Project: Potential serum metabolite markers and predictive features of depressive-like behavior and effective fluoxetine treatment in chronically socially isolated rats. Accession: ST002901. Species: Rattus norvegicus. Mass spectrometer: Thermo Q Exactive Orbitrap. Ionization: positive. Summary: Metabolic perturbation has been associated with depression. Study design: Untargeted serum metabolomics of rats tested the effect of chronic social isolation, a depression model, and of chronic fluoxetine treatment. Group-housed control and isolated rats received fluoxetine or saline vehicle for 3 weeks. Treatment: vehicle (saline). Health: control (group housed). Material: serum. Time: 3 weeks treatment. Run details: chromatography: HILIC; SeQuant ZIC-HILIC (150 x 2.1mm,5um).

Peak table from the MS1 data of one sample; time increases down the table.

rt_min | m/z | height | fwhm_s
0.11 | 83.0800 | 3.5e4 | 38
0.11 | 83.0393 | 2.5e4 | 38
0.11 | 298.3459 | 2.0e4 | 49
0.17 | 105.0422 | 3.5e5 | 49
0.22 | 83.0664 | 5.2e4 | 20
0.22 | 83.0708 | 3.6e4 | 36
0.29 | 83.0532 | 3.7e4 | 49
0.34 | 118.0860 | 3.9e5 | 32
0.34 | 67.0417 | 1.5e5 | 46
0.41 | 85.0668 | 4.8e4 | 62
0.77 | 183.1013 | 1.1e6 | 14
0.77 | 84.0573 | 4.3e5 | 21
0.77 | 81.0473 | 3.7e4 | 29
0.82 | 870.7540 | 1.2e5 | 17
0.88 | 738.6000 | 1.7e6 | 13
0.88 | 445.3661 | 1.7e6 | 10
0.88 | 706.6102 | 1.1e6 | 10
0.88 | 416.2651 | 2.5e5 | 14
0.88 | 599.5018 | 1.7e5 | 17
0.94 | 317.2100 | 1.4e6 | 10
0.94 | 315.1944 | 1.1e6 | 10
0.94 | 319.2256 | 9.0e5 | 10
0.94 | 299.1995 | 6.6e5 | 10
0.94 | 335.2205 | 6.6e5 | 10
0.94 | 133.1008 | 5.5e5 | 13
0.94 | 121.1009 | 5.3e5 | 13
0.94 | 295.2257 | 5.3e5 | 10
0.94 | 135.1165 | 5.2e5 | 13
0.94 | 207.0566 | 4.6e5 | 13
0.94 | 152.0702 | 4.4e5 | 17
0.94 | 333.2048 | 4.2e5 | 10
0.94 | 109.1009 | 4.1e5 | 20
0.94 | 129.0695 | 4.1e5 | 13
0.94 | 115.0540 | 4.0e5 | 10
0.94 | 351.2153 | 3.9e5 | 10
0.94 | 194.1171 | 3.4e5 | 17
0.94 | 337.2360 | 3.3e5 | 17
0.94 | 132.0804 | 3.1e5 | 13
0.94 | 128.1067 | 2.9e5 | 17
0.94 | 151.1114 | 2.4e5 | 13
0.94 | 282.2783 | 1.7e5 | 20
0.94 | 171.1376 | 1.4e5 | 17
0.94 | 153.0906 | 1.2e5 | 13
0.99 | 171.1487 | 6.6e5 | 17
0.99 | 239.1010 | 5.1e5 | 20
0.99 | 123.0801 | 4.2e5 | 13
0.99 | 168.1015 | 4.0e5 | 10
0.99 | 251.1845 | 3.7e5 | 17
0.99 | 139.1114 | 3.2e5 | 20
0.99 | 83.0493 | 3.1e5 | 17
0.99 | 182.0822 | 2.7e5 | 20
0.99 | 212.1276 | 2.6e5 | 10
0.99 | 614.4814 | 2.5e5 | 17
0.99 | 233.1529 | 2.4e5 | 10
0.99 | 235.1684 | 2.2e5 | 20
0.99 | 250.1430 | 1.6e5 | 17
0.99 | 137.0958 | 1.3e5 | 17
0.99 | 97.0645 | 1.3e5 | 13
0.99 | 139.0750 | 1.2e5 | 13
0.99 | 125.0958 | 1.2e5 | 27
0.99 | 167.1062 | 1.2e5 | 20
0.99 | 391.2830 | 1.2e5 | 24
0.99 | 209.1166 | 1.1e5 | 20
1.05 | 60.0446 | 1.5e6 | 13
1.05 | 300.2011 | 1.4e6 | 13
1.05 | 146.0598 | 9.5e5 | 10
1.05 | 84.0572 | 8.5e5 | 20
1.05 | 116.0704 | 7.8e5 | 20
1.05 | 344.2272 | 7.7e5 | 20
1.05 | 874.7823 | 7.7e5 | 17
1.05 | 114.0911 | 7.0e5 | 24
1.05 | 83.0629 | 6.6e5 | 17
1.05 | 876.7972 | 4.6e5 | 17
1.05 | 61.0398 | 4.0e5 | 13
1.05 | 848.7663 | 4.0e5 | 13
1.05 | 373.2726 | 3.9e5 | 24
1.05 | 627.5332 | 3.6e5 | 20
1.05 | 179.1175 | 2.5e5 | 10
1.05 | 83.0648 | 2.2e5 | 17
1.05 | 219.1123 | 2.0e5 | 13
1.05 | 67.0417 | 1.9e5 | 27
1.05 | 101.0707 | 1.7e5 | 24
1.05 | 180.1015 | 1.2e5 | 13
1.05 | 83.0513 | 1.1e5 | 24
1.05 | 83.0530 | 9.2e4 | 24
1.05 | 166.0858 | 8.9e4 | 20
1.10 | 243.0782 | 1.5e6 | 14
1.10 | 74.0599 | 1.5e6 | 20
1.10 | 208.1327 | 9.1e5 | 13
1.10 | 206.1170 | 4.2e5 | 13
1.10 | 170.1171 | 3.7e5 | 13
1.10 | 196.1327 | 2.0e5 | 13
1.10 | 216.1226 | 1.6e5 | 10
1.10 | 144.0805 | 1.5e5 | 10
1.16 | 142.0774 | 1.3e6 | 14
1.16 | 163.0305 | 9.9e5 | 14
1.16 | 141.0696 | 9.0e5 | 14
1.16 | 204.0570 | 8.6e5 | 14
1.16 | 179.0254 | 8.1e5 | 14
1.16 | 128.0617 | 4.4e5 | 23
1.16 | 169.0644 | 3.6e5 | 14
1.16 | 192.1378 | 3.1e5 | 10
1.16 | 125.0149 | 2.2e5 | 30
1.16 | 153.0655 | 2.1e5 | 10
1.16 | 169.1332 | 1.5e5 | 10
1.16 | 137.0707 | 1.1e5 | 14
1.16 | 108.0805 | 1.0e5 | 10
1.16 | 202.1221 | 7.0e4 | 14
1.21 | 216.1014 | 2.1e5 | 14
1.21 | 150.0911 | 1.3e5 | 24
1.27 | 236.0830 | 1.3e6 | 10
1.27 | 151.0862 | 2.4e5 | 17
1.27 | 111.0550 | 2.3e5 | 14
1.27 | 158.0960 | 1.9e5 | 14
1.27 | 130.0608 | 1.1e5 | 17
1.27 | 205.0968 | 9.0e4 | 17
1.27 | 368.2415 | 6.3e4 | 14
1.27 | 294.2264 | 2.3e4 | 17
1.33 | 146.0597 | 1.3e6 | 14
1.33 | 155.0698 | 2.7e5 | 14
1.33 | 165.1018 | 2.6e5 | 10
1.33 | 228.1587 | 1.3e5 | 14
1.33 | 138.0910 | 1.0e5 | 24
1.33 | 155.1174 | 8.4e4 | 17
1.33 | 88.1118 | 5.9e4 | 21
1.39 | 179.0430 | 1.6e6 | 14
1.39 | 141.0694 | 1.4e6 | 14
1.39 | 128.0617 | 9.8e5 | 14
1.39 | 238.0623 | 8.7e5 | 17
1.39 | 193.0419 | 6.5e5 | 17
1.39 | 241.0760 | 6.0e5 | 17
1.39 | 195.0565 | 5.9e5 | 17
1.39 | 181.0409 | 5.7e5 | 17
1.39 | 166.0857 | 5.2e5 | 14
1.39 | 115.0540 | 5.2e5 | 14
1.39 | 168.0802 | 4.9e5 | 17
1.39 | 170.0720 | 4.6e5 | 14
1.39 | 60.0185 | 4.4e5 | 17
1.39 | 138.9941 | 3.5e5 | 17
1.39 | 242.0617 | 3.2e5 | 17
1.39 | 178.0412 | 3.1e5 | 17
1.39 | 162.0225 | 3.0e5 | 17
1.39 | 182.0959 | 2.6e5 | 17
1.39 | 152.0616 | 2.6e5 | 24
1.39 | 120.0805 | 2.4e5 | 17
1.39 | 187.0303 | 2.2e5 | 17
1.39 | 243.0731 | 2.1e5 | 17
1.39 | 208.0961 | 2.0e5 | 17
1.39 | 197.0536 | 1.9e5 | 17
1.39 | 317.2099 | 1.9e5 | 20
1.39 | 183.0381 | 1.8e5 | 17
1.39 | 356.1244 | 1.7e5 | 17
1.39 | 149.0148 | 1.7e5 | 24
1.39 | 322.2002 | 1.6e5 | 14
1.39 | 60.5177 | 1.6e5 | 24
1.39 | 195.0381 | 1.5e5 | 24
1.39 | 139.0305 | 1.4e5 | 14
1.39 | 242.1376 | 1.3e5 | 17
1.39 | 154.0858 | 1.1e5 | 36
1.39 | 270.1687 | 1.0e5 | 31
1.39 | 222.1121 | 9.6e4 | 17
1.39 | 254.1371 | 9.2e4 | 24
1.39 | 324.2155 | 8.7e4 | 14
1.39 | 146.0722 | 8.5e4 | 21
1.39 | 202.1432 | 7.3e4 | 10
1.39 | 267.1706 | 5.6e4 | 37
1.39 | 131.0852 | 5.2e4 | 17
1.39 | 386.2527 | 5.2e4 | 17
1.39 | 199.1800 | 3.8e4 | 24
1.44 | 140.1067 | 7.5e5 | 13
1.44 | 151.0962 | 7.2e5 | 16
1.44 | 239.1386 | 4.3e5 | 10
1.44 | 168.1227 | 3.7e5 | 16
1.44 | 563.2640 | 3.1e5 | 13
1.44 | 184.0964 | 3.1e5 | 13
1.44 | 351.2153 | 2.7e5 | 17
1.44 | 161.0705 | 1.6e5 | 30
1.44 | 162.0910 | 1.1e5 | 24
1.44 | 269.1376 | 5.2e4 | 14
1.50 | 256.1747 | 1.1e6 | 20
1.50 | 146.9800 | 1.1e6 | 63
1.50 | 297.1437 | 9.0e5 | 10
1.50 | 226.1431 | 7.4e5 | 13
1.50 | 130.1587 | 2.6e5 | 27
1.50 | 237.1229 | 1.8e5 | 16
1.50 | 214.1068 | 1.2e5 | 20
1.50 | 368.4237 | 5.9e4 | 16
1.55 | 300.2006 | 1.1e6 | 13
1.55 | 60.0445 | 1.1e6 | 13
1.55 | 344.2266 | 1.0e6 | 13
1.55 | 158.0807 | 6.8e5 | 13
1.55 | 120.0441 | 5.7e5 | 20
1.55 | 285.0745 | 5.7e5 | 16
1.55 | 201.1016 | 5.5e5 | 16
1.55 | 196.0963 | 5.5e5 | 20
1.55 | 147.0630 | 4.7e5 | 10
1.55 | 86.0598 | 4.6e5 | 72
1.55 | 186.1119 | 4.4e5 | 20
1.55 | 212.1275 | 3.4e5 | 13
1.55 | 206.1169 | 3.4e5 | 20
